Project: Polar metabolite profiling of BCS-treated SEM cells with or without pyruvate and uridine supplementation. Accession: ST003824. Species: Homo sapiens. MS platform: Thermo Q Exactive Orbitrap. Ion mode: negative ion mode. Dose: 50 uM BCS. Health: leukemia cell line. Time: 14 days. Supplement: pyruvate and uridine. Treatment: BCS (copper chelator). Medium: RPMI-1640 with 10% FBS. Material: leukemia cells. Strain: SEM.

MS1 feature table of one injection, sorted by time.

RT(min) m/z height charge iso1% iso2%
2.96 132.012 1.3e5 - - -
2.96 137.036 1.2e5 - - -
2.96 396.946 1.1e5 - - -
2.96 161.046 8.5e4 - - -
2.96 113.024 8.1e4 - - -
2.96 121.999 7.1e4 - - -
2.96 254.067 6.6e4 - - -
2.99 136.994 1.2e6 - - -
2.99 122.007 6.2e5 - - -
2.99 166.054 5.1e5 - - -
2.99 148.988 3.4e5 - - -
2.99 190.054 2.9e5 - - -
2.99 171.066 1.8e5 - - -
2.99 222.970 1.6e5 - - -
2.99 431.030 6.9e4 - - -
2.99 223.072 6.4e4 - - -
2.99 236.174 6.3e4 - - -
2.99 462.994 5.8e4 - - -
3.01 98.025 1.8e5 - - -
3.01 371.017 1.1e5 - - -
3.01 130.017 9.1e4 - - -
3.01 182.964 8.3e4 - - -
3.01 138.990 7.8e4 - - -
3.01 211.098 7.7e4 - - -
3.01 168.012 7.3e4 - - -
3.01 132.986 5.9e4 - - -
3.04 353.049 8.4e5 - - -
3.04 100.040 7.0e5 - - -
3.04 178.984 4.7e5 - - -
3.04 179.989 4.0e5 - - -
3.04 87.009 3.3e5 - - -
3.04 178.929 2.3e5 - - -
3.04 116.035 2.1e5 - - -
3.04 148.946 1.7e5 - - -
3.04 133.087 1.3e5 - - -
3.04 178.051 1.2e5 - - -
3.04 89.027 1.0e5 - - -
3.04 163.985 9.3e4 - - -
3.04 227.129 7.7e4 - - -
3.04 116.014 7.4e4 - - -
3.04 183.012 5.8e4 - - -
3.04 339.030 5.4e4 - - -
3.06 447.036 7.6e4 - - -
3.06 408.004 7.0e4 - - -
3.06 446.907 6.8e4 - - -
3.06 446.920 6.0e4 - - -
3.06 366.970 6.3e5 - - -
3.06 449.970 3.0e5 - - -
3.06 533.992 1.9e5 1 31 14
3.06 415.007 1.7e5 1 22 -
3.06 224.986 1.6e5 - - -
3.06 199.982 1.3e5 - - -
3.06 192.012 1.1e5 - - -
3.06 100.985 9.3e4 - - -
3.06 234.158 5.7e4 - - -
3.06 362.073 5.3e4 - - -
3.09 165.997 2.2e5 - - -
3.09 354.052 1.9e5 - - -
3.09 123.008 1.3e5 - - -
3.09 96.999 9.0e4 - - -
3.09 229.144 6.3e4 - - -
3.09 368.966 5.7e4 - - -
3.09 499.968 5.4e4 - - -
3.09 115.004 5.4e4 - - -
3.09 295.155 5.4e4 - - -
3.11 407.002 3.4e5 - - -
3.11 253.217 7.3e4 - - -
3.11 125.097 7.3e4 - - -
3.11 154.087 7.0e4 - - -
3.11 370.973 6.9e4 - - -
3.11 99.045 6.2e4 - - -
3.11 311.914 5.5e4 - - -
3.11 240.051 5.4e4 - - -
3.13 490.881 6.8e5 - - -
3.13 521.991 1.5e5 - - -
3.14 742.955 1.4e5 - - -
3.14 159.103 1.1e5 - - -
3.14 200.174 8.4e4 - - -
3.14 123.056 8.0e4 - - -
3.14 638.998 5.6e4 - - -
3.14 408.997 5.5e4 - - -
3.16 128.035 1.4e5 - - -
3.16 500.920 1.1e5 - - -
3.16 199.134 9.0e4 - - -
3.16 505.997 7.2e4 - - -
3.16 213.150 7.0e4 - - -
3.16 194.987 5.9e4 - - -
3.16 251.013 5.5e4 - - -
3.19 166.985 3.1e5 - - -
3.19 492.876 1.9e5 1 20 -
3.19 149.042 1.6e5 - - -
3.19 480.891 1.6e5 1 27 -
3.19 223.980 1.4e5 - - -
3.19 170.001 1.3e5 - - -
3.19 122.033 1.3e5 - - -
3.19 222.993 1.1e5 - - -
3.19 346.980 1.1e5 - - -
3.19 219.969 8.1e4 - - -
3.19 179.976 8.0e4 - - -
3.19 128.997 8.0e4 - - -
